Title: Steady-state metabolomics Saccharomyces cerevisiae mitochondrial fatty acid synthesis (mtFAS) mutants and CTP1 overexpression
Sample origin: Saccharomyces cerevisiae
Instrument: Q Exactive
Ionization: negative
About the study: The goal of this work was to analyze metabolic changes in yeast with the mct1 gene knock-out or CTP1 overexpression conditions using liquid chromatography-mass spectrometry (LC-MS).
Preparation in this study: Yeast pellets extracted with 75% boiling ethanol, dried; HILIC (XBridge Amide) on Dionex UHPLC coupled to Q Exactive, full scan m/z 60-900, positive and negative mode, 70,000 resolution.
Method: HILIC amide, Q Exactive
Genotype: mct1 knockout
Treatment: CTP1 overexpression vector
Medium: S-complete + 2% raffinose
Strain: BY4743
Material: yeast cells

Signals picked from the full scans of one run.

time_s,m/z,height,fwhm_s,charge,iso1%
95,83.025,5.2e7,4,-,-
95,107.037,5.0e7,4,1,6
95,118.041,3.1e7,9,-,-
95,107.045,2.6e7,7,-,-
95,90.010,1.8e7,4,1,5
95,92.026,1.5e7,17,-,-
95,146.036,1.4e7,7,-,-
95,122.036,1.3e7,20,1,7
95,107.025,1.1e7,13,-,-
95,289.110,2.4e7,1,1,12
101,83.025,4.9e7,4,-,-
103,695.312,2.9e7,2,1,36
103,681.297,2.1e7,2,1,41
103,678.297,1.3e7,2,1,35
103,431.139,1.1e7,3,1,22
104,199.007,1.3e7,4,1,10
105,83.025,4.7e7,2,1,4
105,121.052,3.1e7,9,-,-
105,223.029,1.1e7,1,-,-
106,655.422,2.8e7,4,1,47
107,134.895,1.1e7,2,-,-
108,281.249,4.9e8,4,1,19
108,283.264,5.3e7,4,1,19
108,277.144,3.2e7,4,1,18
108,205.160,1.7e7,3,1,18
108,118.041,2.9e7,4,-,-
108,90.010,1.9e7,5,-,-
109,373.045,1.1e7,3,-,-
110,83.025,3.6e7,2,-,-
110,109.041,2.3e7,2,-,-
111,255.233,4.0e8,4,1,17
111,351.185,1.1e8,1,1,18
111,110.976,3.8e7,2,-,-
111,374.245,3.8e7,3,1,24
111,433.155,3.1e7,3,1,20
111,134.895,3.0e7,1,-,-
111,126.905,1.8e7,1,-,-
111,223.028,1.7e7,4,-,-
111,199.007,1.6e7,1,-,-
111,124.992,1.2e7,1,-,-
111,253.217,2.7e9,4,1,17
111,269.212,8.0e7,4,1,15
111,285.207,1.3e7,3,-,-
112,267.197,1.1e7,4,-,-
112,107.037,1.2e7,1,-,-
112,667.422,1.4e8,4,1,44
112,310.099,1.0e8,4,1,22
112,449.173,3.9e7,2,1,27
112,385.179,3.4e7,2,1,23
112,513.122,2.0e7,1,1,38
112,379.216,1.1e7,3,-,-
113,96.960,1.2e8,3,-,-
113,110.976,3.3e7,2,-,-
113,116.929,2.3e7,4,-,-
113,459.203,1.2e8,5,1,27
113,313.238,8.5e7,3,1,20
113,227.202,4.9e7,3,1,16
113,413.197,6.4e7,6,1,25
114,473.218,1.9e8,4,1,29
114,277.181,5.5e7,3,1,18
114,547.118,2.0e7,1,1,23
114,109.041,1.5e7,1,-,-
114,449.150,6.1e8,6,1,22
114,447.134,7.3e7,3,1,20
114,297.243,5.8e7,4,1,19
114,456.203,4.9e7,4,1,27
114,225.186,1.6e7,3,-,-
115,639.404,1.1e7,3,1,35
115,421.155,1.5e7,4,1,21
116,428.184,8.9e7,4,1,26
116,431.184,7.6e7,4,1,20
116,445.200,5.3e7,4,1,23
116,355.168,1.7e7,4,1,20
116,199.171,2.3e7,4,1,14
116,110.976,3.0e7,1,-,-
116,134.895,1.1e7,1,-,-
117,549.076,9.1e7,1,1,30
117,547.118,4.8e7,1,1,20
117,899.308,4.0e7,1,1,37
117,451.156,2.1e7,6,-,-
118,293.176,5.9e7,3,1,20
118,269.212,5.8e7,4,1,19
118,236.105,2.1e7,4,1,14
118,221.155,1.2e7,3,1,15
118,243.197,1.1e7,3,1,19
119,549.076,1.2e8,1,1,31
119,351.185,6.7e7,1,1,17
119,547.118,3.6e7,1,-,-
119,403.189,2.9e7,2,1,25
119,299.259,7.9e7,4,1,20
119,395.244,2.9e7,3,1,20
119,144.046,1.7e7,3,-,-
120,215.165,1.1e7,3,-,-
120,83.025,5.0e7,3,-,-
120,107.037,4.8e7,5,-,-
120,134.895,2.0e7,2,-,-
120,90.010,1.7e7,4,-,-
120,145.052,3.3e7,10,-,-
120,157.052,2.8e7,15,-,-
120,109.041,2.2e7,14,-,-
123,354.089,9.7e7,3,1,22
123,310.099,2.1e7,3,-,-
123,287.223,1.7e7,3,1,17
123,271.228,2.6e8,2,1,16
125,315.100,2.0e7,4,-,-
125,427.322,1.1e7,4,1,30
126,174.056,2.4e7,3,1,9
126,479.161,3.6e7,3,1,22
126,315.254,5.1e7,3,1,20
126,149.061,1.3e7,7,-,-
126,313.239,1.3e7,4,-,-
129,83.025,1.5e7,2,-,-
129,506.325,1.4e7,3,1,30
129,597.305,3.0e7,4,-,-
129,580.362,2.3e7,2,1,31
129,571.290,2.2e7,6,1,27
129,494.253,8.2e7,4,1,23
129,522.284,3.5e7,4,1,26
129,569.274,3.3e7,6,1,29
129,566.347,2.2e7,3,1,27
129,563.347,2.1e7,3,1,34
130,478.294,1.2e8,6,1,27
130,407.220,1.2e7,6,-,-
130,109.041,2.0e7,2,-,-
130,83.025,1.2e7,1,-,-
131,450.263,1.5e8,6,-,-
132,535.316,1.4e8,6,1,26
132,552.331,1.4e8,6,1,30
132,538.315,1.3e8,6,1,26
132,451.266,3.6e7,6,1,13
132,590.277,1.4e7,6,1,27
135,297.134,4.1e8,13,1,17
135,340.140,1.1e7,6,1,19
136,163.061,8.5e7,13,1,7
137,134.895,1.2e7,1,-,-
137,83.025,3.2e7,1,-,-
137,109.041,2.5e7,18,1,6
138,343.140,3.0e7,6,-,-
140,83.025,2.4e7,2,-,-
141,134.895,1.1e7,1,-,-
144,106.041,3.5e8,4,-,-
144,83.025,3.6e7,2,-,-
144,105.046,1.4e7,33,-,-
145,134.895,2.1e7,2,-,-
150,83.025,4.9e7,1,-,-
151,106.041,6.7e8,3,-,-
151,83.025,6.2e7,2,-,-
153,147.068,1.5e7,25,-,-
154,107.037,1.3e8,4,1,5
154,83.025,8.5e7,4,-,-
154,121.052,4.6e7,8,1,6
154,118.041,4.4e7,8,1,7
154,106.041,9.1e8,5,1,4
154,131.037,8.9e7,4,-,-
154,145.052,5.8e7,9,1,8
154,92.026,1.5e7,9,-,-
155,157.052,4.0e7,9,-,-
155,172.063,3.8e7,8,1,8
155,213.090,2.0e7,9,1,11
155,155.037,1.5e7,4,-,-
155,184.063,1.2e7,9,1,9
155,196.063,1.2e7,4,-,-
157,90.010,3.4e7,4,1,4
157,122.036,1.6e7,9,-,-
157,116.026,1.5e7,8,1,9
157,120.021,1.1e7,4,-,-
157,354.088,1.6e7,5,1,25
161,116.929,1.9e7,15,-,-
163,241.073,1.2e7,2,1,14
163,134.895,1.6e7,2,-,-
164,163.062,1.5e8,3,1,7
164,83.025,5.0e7,2,-,-
164,118.041,2.8e7,7,-,-
164,333.111,6.0e7,1,1,15
165,343.140,6.3e7,4,1,17
165,273.089,3.4e7,3,1,16
165,340.140,2.9e7,5,1,17
165,397.060,2.4e7,2,-,-
165,297.134,9.2e8,4,1,17
166,397.060,2.4e7,2,-,-
166,357.156,2.2e7,4,1,19
167,333.111,3.4e7,1,-,-
167,91.030,2.6e7,19,1,6
167,124.052,1.4e7,5,-,-
168,134.895,3.1e7,1,-,-
170,134.048,1.5e7,6,-,-
172,83.025,5.7e7,2,1,3
172,146.036,1.5e7,5,-,-
172,106.041,4.5e8,2,-,-
172,118.041,2.9e7,5,-,-
172,134.036,2.1e7,23,-,-
174,106.041,4.0e8,2,-,-
174,133.052,1.7e7,23,1,7
176,134.048,1.4e7,5,1,6
176,130.041,4.3e7,6,-,-
176,107.025,1.1e7,5,-,-
177,90.010,2.0e7,5,1,5
177,136.052,1.1e7,23,-,-
191,133.052,1.3e7,3,-,-
193,133.052,1.2e7,3,-,-
194,96.960,1.5e7,34,-,-
194,134.895,1.3e7,1,-,-
195,134.048,8.4e7,9,1,6
195,296.082,2.3e7,7,1,13
197,90.010,1.3e7,3,1,7
197,106.041,3.0e8,4,-,-
197,83.025,3.7e7,1,-,-
197,124.052,1.5e7,39,-,-
197,148.052,1.5e7,46,-,-
197,133.052,1.3e7,4,1,6
197,109.041,2.7e7,43,1,7
198,134.895,1.1e7,1,-,-
199,83.025,2.9e7,1,-,-
200,134.895,1.7e7,2,-,-
202,133.052,1.1e7,3,-,-
203,133.052,1.3e7,2,-,-
208,133.052,1.3e7,1,-,-
209,130.041,3.5e7,1,-,-
209,133.052,1.2e7,1,-,-
210,133.052,1.3e7,1,-,-
211,83.025,4.8e7,1,-,-
211,130.041,4.4e7,6,-,-
211,120.057,3.3e7,44,-,-
211,109.041,2.9e7,22,-,-
211,91.030,2.9e7,39,-,-
211,118.041,2.8e7,6,-,-
211,133.052,1.5e7,1,-,-
211,105.046,1.5e7,70,-,-
211,144.057,1.5e7,47,-,-
212,134.895,1.2e7,1,-,-
214,478.294,1.1e7,14,1,26
215,106.041,3.8e8,4,-,-
215,133.052,1.3e7,4,-,-
218,106.041,4.5e8,2,-,-
218,90.010,1.7e7,2,1,6
218,134.895,1.3e7,1,-,-
220,107.045,3.1e7,3,-,-
220,146.036,1.9e7,4,-,-
220,133.052,1.9e7,3,-,-
220,83.025,6.9e7,2,-,-
221,133.052,1.5e7,5,-,-
223,134.895,3.1e7,1,-,-
224,134.895,4.2e7,1,-,-
224,136.892,1.3e7,1,-,-
225,134.895,5.1e7,1,-,-
225,136.892,1.6e7,1,-,-
226,83.025,6.1e7,2,-,-
230,134.895,4.8e7,1,-,-
230,168.067,1.8e7,4,1,9
230,136.892,1.4e7,1,-,-
230,136.041,1.2e7,7,1,9
231,121.052,2.8e7,4,-,-
233,134.895,3.2e7,2,-,-
233,136.892,1.2e7,2,-,-
234,107.037,6.9e7,1,1,4
234,83.025,5.3e7,2,1,4
234,107.045,2.5e7,3,-,-
234,90.010,1.7e7,3,1,5
236,134.895,2.4e7,1,-,-
238,83.025,4.5e7,1,-,-
239,83.025,5.0e7,2,-,-
240,136.892,1.3e7,2,-,-
242,83.025,5.3e7,3,-,-
242,134.895,4.3e7,1,-,-
244,83.025,4.6e7,4,1,4
244,121.052,2.8e7,8,1,6
246,134.895,5.6e7,1,-,-
246,136.892,1.7e7,1,-,-
250,83.025,4.9e7,1,1,3
250,120.057,3.4e7,37,-,-
250,133.052,2.2e7,23,-,-
250,122.036,1.3e7,6,-,-
250,134.895,5.0e7,1,-,-
250,136.892,1.5e7,1,-,-
252,83.025,4.1e7,1,-,-
252,121.052,3.0e7,3,-,-
252,118.041,2.7e7,3,-,-
252,90.010,1.5e7,1,1,5
253,106.041,4.8e8,1,-,-
253,83.025,4.7e7,1,-,-
255,134.895,7.1e7,1,-,-
255,136.892,2.3e7,1,-,-
255,96.960,1.1e7,3,-,-
260,134.895,3.7e7,1,-,-
260,136.892,1.2e7,1,-,-
263,134.895,6.4e7,1,-,-
263,136.892,1.9e7,1,-,-
264,83.025,5.1e7,1,-,-
264,121.052,3.2e7,13,-,-
264,159.068,2.3e7,24,-,-
264,186.079,1.6e7,48,-,-
264,198.079,1.3e7,24,-,-
265,556.318,1.7e7,19,1,31
267,132.057,3.5e7,15,-,-
267,118.041,2.9e7,12,-,-
267,92.026,1.6e7,9,1,5
267,136.892,2.0e7,2,-,-
269,83.025,5.4e7,2,-,-
271,134.895,5.3e7,1,-,-
273,251.079,1.2e7,7,-,-
273,83.025,5.2e7,2,-,-
273,131.037,4.2e7,2,-,-
273,171.068,2.7e7,24,-,-
273,147.068,1.6e7,8,-,-
273,225.090,1.3e7,34,-,-
275,134.895,4.9e7,1,-,-
275,136.892,1.6e7,1,-,-
282,106.041,5.0e8,2,-,-
282,134.895,4.6e7,2,-,-
282,136.892,1.4e7,2,-,-
284,106.041,5.0e8,2,-,-
284,107.037,7.6e7,2,-,-
284,83.025,5.0e7,2,-,-
284,147.068,1.4e7,5,-,-
288,147.068,1.2e7,1,-,-
288,528.286,5.2e7,15,1,26
288,478.294,3.5e7,12,1,24
289,83.025,5.1e7,2,1,4
289,120.057,3.0e7,20,-,-
289,121.052,3.0e7,4,-,-
289,91.030,1.9e7,17,-,-
289,122.036,1.2e7,12,-,-
291,134.895,7.3e7,1,-,-
291,136.892,2.2e7,1,-,-
292,134.895,3.2e7,1,-,-
293,121.052,2.9e7,3,-,-
295,106.041,5.2e8,8,-,-
295,83.025,5.4e7,6,-,-
295,131.037,4.9e7,7,-,-
295,121.052,3.0e7,1,1,8
295,134.895,3.5e7,1,-,-
295,136.892,1.2e7,1,-,-
296,134.895,5.0e7,1,-,-
296,136.892,1.5e7,1,-,-
298,90.010,1.7e7,6,1,5
300,134.895,1.4e7,1,-,-
300,538.315,2.0e7,15,-,-
302,552.331,2.1e7,7,-,-
303,134.895,3.4e7,1,-,-
303,627.365,1.1e7,3,1,32
304,134.048,8.8e8,4,-,-
304,134.895,3.6e7,1,-,-
304,135.045,1.6e7,13,-,-
304,136.892,1.1e7,1,-,-
305,83.025,4.6e7,2,-,-
305,90.010,1.8e7,2,-,-
305,133.052,1.4e7,8,-,-
307,135.051,4.3e7,12,-,-
307,134.895,3.5e7,1,-,-
307,136.892,1.1e7,1,-,-
308,83.025,6.0e7,1,1,3
308,121.052,3.4e7,3,-,-
308,90.010,1.8e7,2,-,-
309,109.041,1.7e7,3,-,-
309,83.025,5.0e7,2,-,-
311,628.348,1.4e7,2,1,33
312,90.010,2.1e7,2,1,4
312,146.036,1.7e7,2,-,-
312,109.041,1.7e7,3,-,-
312,133.052,1.6e7,9,-,-
314,134.051,3.1e7,4,-,-
316,134.036,1.1e7,1,-,-
316,451.266,1.3e7,9,-,-
319,133.052,1.5e7,1,-,-
319,134.895,1.3e7,1,-,-
320,83.025,5.9e7,5,-,-
322,106.041,5.7e8,7,1,5
322,107.037,8.0e7,6,-,-
322,131.037,5.3e7,6,1,7
322,145.052,4.3e7,9,1,9
322,118.041,3.3e7,9,1,7
322,121.052,3.3e7,7,-,-
322,172.063,2.0e7,11,-,-
322,91.030,2.0e7,20,-,-
322,90.010,1.8e7,6,1,6
322,146.036,1.5e7,6,1,10
322,213.090,1.2e7,23,-,-
322,116.026,1.2e7,9,-,-
323,134.051,1.3e7,4,-,-
323,109.041,2.0e7,14,-,-
323,134.895,1.3e7,1,-,-
323,234.957,1.3e7,1,-,-
325,92.026,4.0e7,14,-,-
327,134.895,1.9e7,1,-,-
328,109.041,1.6e7,2,-,-
329,135.035,2.8e7,22,-,-
329,478.294,2.7e7,11,-,-
330,134.895,1.3e7,1,-,-
331,116.929,1.2e7,32,-,-
332,83.025,4.8e7,1,-,-
332,121.052,3.0e7,4,-,-
333,107.037,7.4e7,2,1,5
333,90.010,1.9e7,2,1,5
333,146.036,1.6e7,2,-,-
333,535.316,3.0e7,10,-,-
334,234.957,1.6e7,1,-,-
335,552.331,2.8e7,5,1,29
335,135.032,4.1e8,21,1,6
335,628.349,5.8e7,10,1,33
335,92.026,5.0e7,13,-,-
